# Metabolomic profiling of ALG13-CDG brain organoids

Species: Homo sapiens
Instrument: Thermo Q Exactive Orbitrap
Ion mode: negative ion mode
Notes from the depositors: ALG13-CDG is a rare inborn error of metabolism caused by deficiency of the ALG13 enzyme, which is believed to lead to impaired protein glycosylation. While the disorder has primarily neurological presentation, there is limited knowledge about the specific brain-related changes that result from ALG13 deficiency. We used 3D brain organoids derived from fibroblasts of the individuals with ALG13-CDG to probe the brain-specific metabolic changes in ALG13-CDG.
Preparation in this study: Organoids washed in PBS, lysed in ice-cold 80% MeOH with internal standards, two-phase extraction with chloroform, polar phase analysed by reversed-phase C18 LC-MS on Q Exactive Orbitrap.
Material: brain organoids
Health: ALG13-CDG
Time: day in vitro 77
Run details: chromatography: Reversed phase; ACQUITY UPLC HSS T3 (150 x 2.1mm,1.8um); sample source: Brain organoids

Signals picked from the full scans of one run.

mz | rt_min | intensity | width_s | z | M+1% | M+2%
188.061 | 14.27 | 6.5e5 | 9 | - | - | -
101.025 | 14.28 | 1.6e7 | 6 | - | - | -
238.072 | 14.28 | 1.3e6 | 12 | - | - | -
100.041 | 14.28 | 9.2e5 | 13 | - | - | -
190.018 | 14.29 | 8.6e6 | 13 | 1 | 4 | 4
254.103 | 14.29 | 6.8e5 | 16 | - | - | -
116.929 | 14.30 | 1.4e7 | 6 | - | - | -
206.046 | 14.30 | 3.6e6 | 11 | 1 | 11 | -
149.009 | 14.30 | 1.7e6 | 18 | - | - | -
186.114 | 14.32 | 1.4e6 | 17 | 1 | 13 | -
141.017 | 14.33 | 1.8e7 | 5 | - | - | -
118.999 | 14.33 | 1.3e6 | 24 | - | - | -
147.019 | 14.33 | 1.1e6 | 16 | - | - | -
202.109 | 14.34 | 1.4e7 | 11 | - | - | -
212.075 | 14.34 | 1.3e7 | 4 | - | - | -
200.950 | 14.34 | 1.6e6 | 17 | - | - | -
283.043 | 14.34 | 5.4e5 | 13 | - | - | -
244.939 | 14.35 | 4.4e6 | 18 | - | - | -
168.981 | 14.37 | 1.4e7 | 3 | - | - | -
166.996 | 14.39 | 6.5e6 | 15 | - | - | -
218.067 | 14.39 | 3.4e6 | 13 | 1 | 9 | -
313.017 | 14.39 | 1.0e6 | 10 | 1 | 11 | -
227.017 | 14.39 | 9.1e5 | 16 | - | - | -
202.072 | 14.40 | 5.9e5 | 23 | - | - | -
143.035 | 14.42 | 3.5e6 | 16 | 1 | 7 | -
169.985 | 14.42 | 7.2e5 | 14 | - | - | -
170.977 | 14.44 | 9.8e5 | 13 | - | - | -
248.999 | 14.44 | 5.5e5 | 15 | - | - | -
220.065 | 14.46 | 1.4e6 | 12 | 1 | 8 | -
588.076 | 14.48 | 8.9e5 | 11 | 1 | 20 | -
189.077 | 14.49 | 6.7e5 | 28 | - | - | -
393.072 | 14.50 | 3.0e6 | 10 | 1 | 13 | 6
172.958 | 14.50 | 1.6e6 | 24 | - | - | -
94.981 | 14.52 | 2.2e6 | 31 | - | - | -
116.929 | 14.55 | 1.6e7 | 13 | - | - | -
210.008 | 14.55 | 1.3e7 | 16 | 1 | 5 | 4
243.051 | 14.55 | 6.8e5 | 15 | - | - | -
231.990 | 14.55 | 5.5e5 | 10 | - | - | -
130.051 | 14.57 | 9.5e6 | 3 | - | - | -
197.007 | 14.57 | 1.0e6 | 12 | - | - | -
